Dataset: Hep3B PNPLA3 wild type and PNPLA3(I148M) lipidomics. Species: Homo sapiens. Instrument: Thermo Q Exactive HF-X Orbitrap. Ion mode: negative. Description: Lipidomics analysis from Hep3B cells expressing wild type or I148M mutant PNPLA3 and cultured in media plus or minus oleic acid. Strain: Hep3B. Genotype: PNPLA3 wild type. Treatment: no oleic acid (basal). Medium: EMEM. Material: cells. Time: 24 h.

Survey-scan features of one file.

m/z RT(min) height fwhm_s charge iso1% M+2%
316.9477 0.88 8.9e5 4 1 7 -
328.9794 0.88 4.4e5 7 1 11 8
384.9353 0.88 3.7e5 5 1 8 -
429.0800 0.95 7.3e5 5 1 27 3
433.1403 1.09 7.5e5 7 1 25 5
265.1479 1.14 1.3e6 5 1 13 4
293.1759 1.14 3.7e5 10 1 19 -
242.0820 1.20 5.2e5 8 1 15 1
309.1741 1.26 3.9e5 7 1 14 -
311.1687 1.30 6.7e5 9 1 20 5
265.1479 1.31 1.1e6 6 1 13 5
433.1404 1.36 5.9e5 6 1 29 5
325.1842 1.47 4.0e5 15 1 19 5
309.1741 1.50 4.4e5 7 1 16 -
555.2727 1.60 7.6e5 6 1 32 6
512.2993 1.74 4.4e5 8 1 27 5
538.3150 1.87 6.0e5 12 1 26 5
500.2784 1.90 8.5e5 7 1 28 5
509.2884 2.18 1.1e6 8 1 29 6
540.3305 2.57 2.2e7 10 1 28 6
480.3094 2.57 2.4e6 10 1 25 4
452.2781 2.59 1.5e7 7 1 24 4
248.9601 2.59 2.9e6 26 1 6 1
573.3900 2.70 1.4e7 11 1 29 6
566.3461 2.72 3.1e6 13 1 30 8
513.3687 2.72 1.3e6 10 - - -
572.3839 2.72 8.6e5 11 - - -
485.3376 2.75 6.8e6 7 1 25 4
484.3313 2.75 4.6e5 7 - - -
478.2937 2.76 5.2e6 8 1 26 -
554.3462 3.19 5.9e5 12 1 28 6
466.2937 3.24 4.0e5 7 1 22 4
568.3618 3.96 1.8e7 12 1 31 6
508.3405 3.96 1.8e6 12 1 31 5
248.9601 4.00 4.5e6 23 1 5 -
212.9787 4.00 3.7e5 21 - - -
480.3094 4.02 1.6e7 7 1 26 5
506.3249 4.11 4.7e5 7 1 25 -
745.6104 5.40 1.7e6 17 1 52 17
226.9781 5.40 6.6e5 30 1 6 -
248.9602 5.42 5.9e6 24 - - -
813.5976 5.42 3.1e6 20 1 56 15
281.2485 5.42 9.9e5 12 1 20 3
384.9352 5.42 7.8e5 19 - - -
762.6004 5.42 7.4e5 24 1 49 15
725.6416 5.42 6.1e5 16 1 51 11
859.5874 5.42 4.2e5 19 1 64 -
793.6290 5.43 8.5e5 23 1 51 -
465.3040 5.89 2.4e6 8 1 30 3
813.5977 6.17 9.9e5 29 1 53 15
793.6290 6.26 4.1e5 15 1 47 13
492.3459 6.72 7.3e5 8 1 23 -
762.6004 7.08 7.1e5 79 - - -
384.9352 7.10 6.0e5 10 1 9 -
859.5878 7.10 5.0e5 10 1 61 27
794.6324 7.10 3.9e5 10 1 27 6
765.4714 7.37 5.0e5 6 1 50 12
226.9781 7.43 1.1e6 59 1 5 -
865.5026 7.44 1.7e7 5 1 54 16
248.9601 7.44 5.4e6 148 - - -
813.5975 7.44 4.4e6 7 1 49 14
793.6288 7.44 1.4e6 7 1 51 12
745.6104 7.44 1.1e6 78 1 59 18
933.4901 7.44 5.0e5 5 1 67 21
791.4872 7.57 3.3e6 6 1 50 14
841.5026 7.71 6.3e5 6 1 47 -
536.3721 7.71 3.8e5 7 1 35 8
867.5185 7.81 9.9e5 6 1 56 18
817.5031 7.87 1.3e6 11 1 51 15
843.5184 7.89 3.9e5 6 1 44 16
805.5033 8.20 1.1e6 7 1 50 14
843.5183 8.23 4.2e5 15 1 51 17
867.5186 8.24 1.5e6 6 1 52 18
855.5031 8.35 5.6e5 6 1 50 14
381.3373 8.38 4.7e5 7 1 26 -
769.5034 8.48 4.8e5 13 1 50 18
796.5136 8.49 2.4e6 13 1 48 14
446.3763 8.57 8.7e5 8 1 30 6
708.4606 8.58 9.3e5 7 1 45 11
869.5338 8.66 4.1e5 6 1 58 22
822.5287 8.67 3.1e6 22 - - -
793.5027 8.72 8.8e6 6 1 47 13
823.5324 8.72 1.4e6 21 - - -
1167.6997 8.74 5.4e5 7 1 78 27
734.4766 8.75 5.8e6 7 1 45 12
855.5029 8.78 2.4e6 6 1 45 15
769.5712 8.80 2.0e6 15 1 49 13
813.5977 8.83 5.2e6 19 1 54 16
719.4873 8.83 2.0e6 12 1 46 14
701.5840 8.83 1.0e6 10 1 48 11
859.5875 8.83 4.9e5 16 1 62 -
745.6101 8.84 2.3e6 14 1 63 16
793.6288 8.84 1.9e6 23 - - -
726.6450 8.84 4.7e5 11 1 25 -
749.6019 8.84 3.8e5 18 - - -
819.5185 8.87 4.1e7 12 1 50 15
887.5059 8.87 1.1e6 12 1 54 16
881.5188 8.89 1.8e6 9 1 46 16
725.6414 8.89 9.4e5 14 - - -
955.4924 8.89 4.3e5 11 1 60 27
794.6321 8.90 8.7e5 52 - - -
719.5347 8.95 5.6e6 12 1 44 12
780.4822 8.95 1.9e6 7 1 45 12
659.5125 8.95 3.7e5 11 1 49 -
745.5030 9.04 6.5e6 14 1 48 12
769.5712 9.04 9.1e5 29 1 48 15
869.5187 9.07 4.5e5 6 1 52 18
1151.7052 9.13 1.2e6 5 1 60 24
795.5188 9.13 1.1e6 15 - - -
845.5338 9.15 1.0e6 8 1 53 18
662.4767 9.16 3.7e5 14 - - -
745.5503 9.17 1.2e7 12 1 45 12
722.4982 9.17 1.1e7 14 1 41 11
685.5278 9.17 7.4e5 11 1 45 12
813.5380 9.17 4.4e5 11 1 47 -
790.4854 9.17 3.9e5 15 1 52 17
734.4767 9.19 4.3e6 7 1 45 13
810.5308 9.24 6.3e5 12 1 51 -
778.5146 9.25 9.2e5 6 1 44 18
898.5604 9.26 3.8e5 11 1 56 20
848.5447 9.28 1.9e6 18 1 51 18
821.5339 9.30 1.5e6 12 - - -
816.5013 9.31 4.8e5 19 - - -
797.5342 9.34 5.4e5 11 - - -
748.5140 9.35 1.5e7 20 1 44 12
881.5185 9.37 9.4e6 6 1 52 16
760.4921 9.37 8.8e6 8 1 51 13
771.5183 9.37 2.6e6 28 1 51 -
688.4901 9.39 4.5e5 25 1 47 -
907.5341 9.43 2.8e6 9 1 55 19
798.5294 9.44 5.6e6 13 1 49 15
660.4611 9.44 1.4e6 8 1 41 -
836.5453 9.44 4.6e5 14 1 49 17
806.4980 9.55 1.0e7 8 1 65 22
564.4032 9.55 7.1e5 7 1 29 -
710.4769 9.56 4.2e6 7 1 45 12
733.5029 9.58 5.0e5 8 1 40 14
842.5163 9.58 4.4e5 17 1 42 -
833.5180 9.61 4.4e6 10 1 41 12
686.4766 9.61 3.3e6 8 1 43 -
773.5231 9.61 3.8e5 31 - - -
774.5292 9.63 1.1e7 25 1 44 13
874.5606 9.63 4.5e5 13 1 50 21
951.2344 9.64 3.9e5 6 1 80 81
832.5138 9.65 3.5e6 10 - - -
925.5063 9.70 8.6e5 6 1 49 16
231.9313 9.70 5.1e5 22 - - -
857.5187 9.71 3.6e7 6 1 50 15
786.5058 9.71 6.5e5 8 1 49 14
736.4924 9.73 1.7e7 8 1 45 12
822.5373 9.73 1.1e6 12 - - -
1271.7470 9.73 8.3e5 9 1 64 32
693.4714 9.73 5.8e5 7 1 37 -
759.5185 9.74 1.9e6 13 1 48 14
762.6004 9.74 4.4e5 29 1 53 -
883.5343 9.77 3.3e7 10 1 51 16
733.5502 9.77 6.6e6 13 1 45 11
821.5341 9.77 2.3e6 12 - - -
797.5344 9.77 7.5e5 22 - - -
673.5278 9.77 4.6e5 12 1 45 -
823.5399 9.79 4.5e5 12 - - -
819.5186 9.80 4.8e5 7 1 52 -
951.5215 9.82 9.0e5 9 1 58 21
762.5054 9.85 7.9e5 8 1 55 -
909.5500 9.88 9.5e5 10 1 55 18
804.4787 9.89 5.4e5 7 1 38 -
782.4981 9.91 1.5e7 8 1 46 12
732.4825 9.91 8.3e6 11 1 42 11
836.5450 9.91 4.7e5 12 1 56 15
719.4873 9.92 4.2e6 8 1 41 -
859.5346 9.95 9.9e5 10 1 54 24
712.4926 9.97 4.0e6 7 1 42 12
808.5138 10.00 5.5e6 9 1 50 14
736.5176 10.00 2.5e6 10 1 45 12
745.5034 10.01 1.7e6 12 1 50 -
748.4880 10.01 6.5e5 4 1 45 13
892.5324 10.06 1.6e6 11 1 54 16
824.5453 10.07 5.8e7 12 1 50 14
764.5249 10.07 1.2e6 10 - - -
769.5028 10.07 8.2e5 7 1 54 -
1604.0891 10.07 5.7e5 8 1 97 53
758.4981 10.09 3.3e6 10 1 45 13
1068.6687 10.12 3.4e6 9 1 61 21
762.5315 10.13 3.9e6 8 1 45 -
850.5605 10.15 9.6e6 13 1 51 16
721.5032 10.15 1.6e6 8 1 47 15
795.5187 10.15 5.7e5 9 1 55 -
804.4797 10.21 1.2e6 8 1 44 -
736.4928 10.22 5.3e7 8 1 46 12
821.5343 10.22 2.6e6 7 1 51 -
828.5632 10.22 1.8e6 6 1 43 12
1473.9897 10.22 3.9e5 5 1 81 46
847.5495 10.25 1.4e6 9 1 49 -
812.5457 10.26 1.0e6 14 1 51 -
801.5490 10.29 2.4e6 61 - - -
762.5075 10.31 4.9e7 9 1 46 12
747.5189 10.31 1.5e7 11 1 45 11
859.5346 10.31 4.6e6 5 1 50 15
830.4948 10.31 1.1e6 9 1 48 -
725.6420 10.31 1.1e6 40 - - -
771.5188 10.31 5.0e5 9 1 38 -
293.1758 10.31 4.1e5 75 - - -
729.6157 10.32 9.0e6 15 1 50 14
821.5179 10.34 5.2e5 7 - - -
883.5345 10.37 5.9e6 6 1 51 -
746.6096 10.37 2.2e6 18 1 39 12
719.5866 10.37 4.9e5 15 1 54 36
554.4788 10.38 1.5e6 8 1 38 -
622.4665 10.38 1.4e6 8 1 38 10
820.5138 10.38 7.4e5 9 - - -
726.6439 10.38 6.0e5 28 - - -
906.6162 10.40 6.3e5 8 1 60 16
843.5929 10.40 4.0e5 12 1 71 28
773.5343 10.41 4.4e7 14 1 50 14
797.6029 10.41 1.0e7 14 1 53 14
885.5492 10.41 3.6e6 10 1 46 14
709.6468 10.41 2.4e6 16 1 51 -
712.4927 10.41 1.8e6 8 1 46 14
724.4929 10.41 1.4e6 7 1 46 11
700.4927 10.41 1.2e6 8 1 44 14
841.5218 10.43 1.1e6 10 1 61 -
753.5428 10.44 8.1e5 9 1 43 15
909.5508 10.44 4.8e5 10 1 55 -
838.5609 10.46 1.0e6 19 1 50 16
383.3531 10.47 5.1e5 7 1 31 -
777.6341 10.49 2.4e6 13 1 46 13
762.5327 10.50 1.2e6 6 1 47 -
815.6039 10.50 4.8e5 19 - - -
784.5137 10.52 5.2e6 9 1 45 14
750.5067 10.52 4.1e6 8 1 46 12
788.5459 10.52 2.7e6 27 1 50 -
871.5347 10.53 3.3e6 6 1 51 15
897.5501 10.53 1.1e6 6 1 46 19
746.4982 10.55 9.3e5 10 - - -
689.5502 10.55 6.3e5 10 - - -
747.5972 10.56 9.0e5 12 - - -
808.5126 10.58 2.7e6 8 1 47 -
747.5665 10.59 1.0e8 10 1 45 12
687.5437 10.59 6.1e6 10 1 41 -
815.5547 10.59 2.5e6 11 1 48 15
1450.1332 10.59 1.8e6 7 1 80 38
810.5278 10.59 1.2e6 12 1 41 -
877.5240 10.59 5.1e5 8 1 42 -
747.1946 10.59 4.1e5 7 2 51 -
740.5473 10.60 1.6e7 7 1 43 10
739.5427 10.60 9.4e5 7 - - -
741.6469 10.60 3.7e5 8 - - -
648.4823 10.62 2.2e6 10 1 46 10
580.4947 10.63 2.8e6 9 1 42 9
814.5600 10.63 9.4e5 11 - - -
1553.1274 10.66 4.2e5 7 1 96 44
777.6338 10.68 1.0e6 6 1 54 12
918.5484 10.68 6.7e5 8 1 69 25
850.5608 10.69 3.0e7 8 1 51 15
745.6106 10.71 2.2e6 47 - - -
773.5341 10.72 8.5e6 8 - - -
729.6157 10.72 5.3e6 17 1 53 15
659.5136 10.72 2.3e6 5 1 38 8
733.5030 10.74 1.2e6 6 1 44 14
365.3425 10.74 3.8e5 5 - - -
761.5321 10.75 9.8e5 7 - - -
1556.0868 10.75 3.8e5 8 1 104 -
799.5498 10.77 1.1e7 7 1 55 -
782.6381 10.77 5.7e6 11 1 42 12
876.5764 10.77 3.7e6 13 - - -
726.5085 10.77 1.8e6 6 1 46 14
747.5210 10.77 7.3e5 7 1 51 -
796.5144 10.77 7.2e5 8 - - -
878.5831 10.77 6.7e5 14 1 23 -
759.5193 10.77 6.7e5 6 1 51 -
1456.0570 10.77 6.2e5 7 1 87 46
563.2277 10.77 6.1e5 6 1 30 40
744.5640 10.78 9.2e6 5 1 40 11
248.9601 10.78 5.4e6 9 1 6 -
885.5497 10.78 1.8e6 5 1 50 14
690.5079 10.78 1.4e6 14 - - -
698.5578 10.78 1.3e6 4 1 36 -
818.5174 10.78 1.1e6 12 1 46 19
747.6091 10.78 5.8e5 8 - - -
659.4664 10.78 5.0e5 7 1 32 -
505.3506 10.78 4.7e5 9 1 31 -
561.2276 10.78 4.3e5 6 - - -
762.5083 10.80 9.8e7 10 1 48 13
812.5508 10.81 2.7e6 5 1 42 -
877.5797 10.81 2.0e6 12 - - -
830.4960 10.81 1.4e6 10 1 53 15
1468.0373 10.81 1.3e6 7 1 90 42
750.5297 10.83 4.3e7 14 1 44 11
1526.0222 10.83 7.6e5 6 1 110 49
691.5114 10.83 6.4e5 14 1 24 -
793.6294 10.83 5.5e5 4 - - -
859.5342 10.86 1.3e6 7 1 43 18
1494.0536 10.87 2.0e6 6 1 96 47
766.5194 10.87 5.0e5 9 1 47 -
838.5600 10.89 5.5e5 10 1 68 -
773.5816 10.90 3.6e6 9 1 54 14
1482.0743 10.90 9.8e5 8 1 89 41
1520.0690 10.93 1.6e6 8 1 101 51
662.4777 10.93 7.1e5 8 1 35 -
782.8891 10.93 5.0e5 8 - - -
770.2775 10.93 4.7e5 10 - - -
776.5452 10.94 2.0e8 17 1 45 12
788.5236 10.94 4.3e7 10 1 51 15
716.5220 10.94 5.0e6 23 1 44 12
1508.0899 10.94 4.5e6 10 1 98 55
844.5323 10.94 2.6e6 19 1 53 17
776.1319 10.94 5.2e5 13 - - -
906.5034 10.94 4.4e5 12 1 52 -
856.5120 10.94 4.1e5 10 - - -
214.3863 10.96 5.5e5 25 - - -
909.5494 10.99 8.3e6 6 1 53 21
1534.1053 10.99 1.3e6 11 - - -
1536.1113 10.99 6.2e5 12 - - -
1535.1087 11.03 1.3e6 13 - - -
826.6343 11.03 5.6e5 9 - - -
840.5745 11.03 3.7e5 10 1 50 -
1558.1059 11.05 2.8e6 10 1 87 47
1608.1195 11.05 8.8e5 8 1 118 71
761.5340 11.05 5.3e5 12 - - -
826.5608 11.06 9.0e7 12 1 51 14
894.5478 11.06 1.2e6 12 1 56 18
1584.1217 11.06 1.0e6 11 1 100 63
854.5828 11.12 2.9e6 13 - - -
1420.0393 11.12 6.0e5 7 1 102 33
688.4924 11.13 2.7e7 8 1 41 11
861.5499 11.15 5.8e6 10 1 50 14
860.5450 11.15 4.4e5 8 - - -
756.4785 11.15 3.7e5 9 - - -
852.5761 11.16 1.9e7 13 1 53 -
787.5501 11.16 1.3e6 10 1 39 -
1566.0735 11.16 4.5e5 8 1 77 54
855.5845 11.18 6.4e5 15 - - -
873.5494 11.18 4.1e5 8 1 52 -
834.5293 11.19 3.0e7 9 1 55 17
1446.0516 11.19 4.0e5 10 - - -
840.5530 11.21 6.5e5 7 1 49 -
1574.0405 11.21 4.7e5 5 1 100 79
714.5083 11.22 2.2e7 10 1 44 -
749.5812 11.22 3.4e6 10 1 44 15
1470.0525 11.22 1.4e6 10 1 99 59
1454.0231 11.23 7.2e5 5 1 89 -
1520.0680 11.23 6.3e5 9 1 120 -
744.3904 11.23 6.0e5 8 - - -
732.6962 11.23 5.5e5 7 - - -
1546.0837 11.23 4.7e5 10 1 113 90
636.4824 11.23 4.4e5 7 - - -
738.5085 11.25 1.7e8 8 1 45 12
1478.0217 11.25 2.4e6 5 1 84 45
806.4958 11.25 2.1e6 8 1 40 17
568.4946 11.25 1.6e6 7 1 38 -
1496.0688 11.26 1.8e6 9 1 89 47
1504.0374 11.26 1.6e6 6 1 96 54
806.5724 11.28 4.4e5 14 - - -
1625.0624 11.31 5.4e5 7 1 114 65
821.5346 11.31 4.3e5 5 1 62 -
760.5138 11.32 9.3e6 24 1 48 13
721.5031 11.32 4.1e6 7 1 47 11
764.4585 11.32 7.1e5 9 - - -
885.5502 11.33 1.9e8 6 1 51 16
231.9313 11.33 2.3e6 7 - - -
1772.1031 11.33 9.4e5 4 1 107 66
833.5141 11.33 8.2e5 10 - - -
214.3827 11.33 6.7e5 8 - - -
877.9250 11.33 6.6e5 4 - - -
893.2759 11.33 6.5e5 5 - - -
770.7197 11.33 5.0e5 9 - - -
1617.0941 11.33 4.4e5 7 1 94 65
758.4033 11.33 4.2e5 9 - - -
764.5238 11.35 1.3e8 10 1 48 13
802.5607 11.35 6.7e7 17 1 49 13
1651.0797 11.35 2.0e6 6 1 115 61
1522.0840 11.35 1.6e6 10 1 94 65
1643.1102 11.35 1.4e6 7 1 82 49
1530.0533 11.36 1.4e6 8 1 81 44
953.5368 11.36 1.3e6 8 1 60 -
747.5188 11.38 2.5e7 10 1 46 12
832.5111 11.38 1.7e6 10 - - -
1561.1245 11.39 5.5e5 13 1 51 -
1549.1026 11.39 4.5e5 9 - - -
911.5657 11.42 4.2e6 7 1 53 19
790.5383 11.44 6.9e6 9 1 54 16
870.5479 11.47 1.1e6 24 1 51 -
1472.0697 11.48 5.1e5 6 1 78 42
714.5084 11.50 3.7e7 8 1 44 11
782.4957 11.50 8.9e5 9 1 51 17
773.5344 11.51 2.8e6 13 1 49 -
814.5600 11.51 8.0e5 12 1 53 -
761.5795 11.54 1.4e6 14 1 45 -
810.5295 11.57 3.8e7 9 1 50 15
1552.0571 11.57 4.2e5 6 1 84 48
740.5242 11.58 4.1e7 10 1 45 12
808.5113 11.60 9.0e5 11 1 56 -
746.5137 11.63 2.0e6 7 - - -
840.5773 11.63 6.2e5 16 - - -
836.5446 11.66 1.1e7 9 1 54 15
726.5085 11.66 8.3e5 7 1 40 -
764.5472 11.68 6.4e6 10 1 44 12
797.5358 11.68 1.6e6 7 1 48 15
772.5291 11.68 6.8e5 10 - - -
873.5499 11.71 1.1e6 7 1 55 -
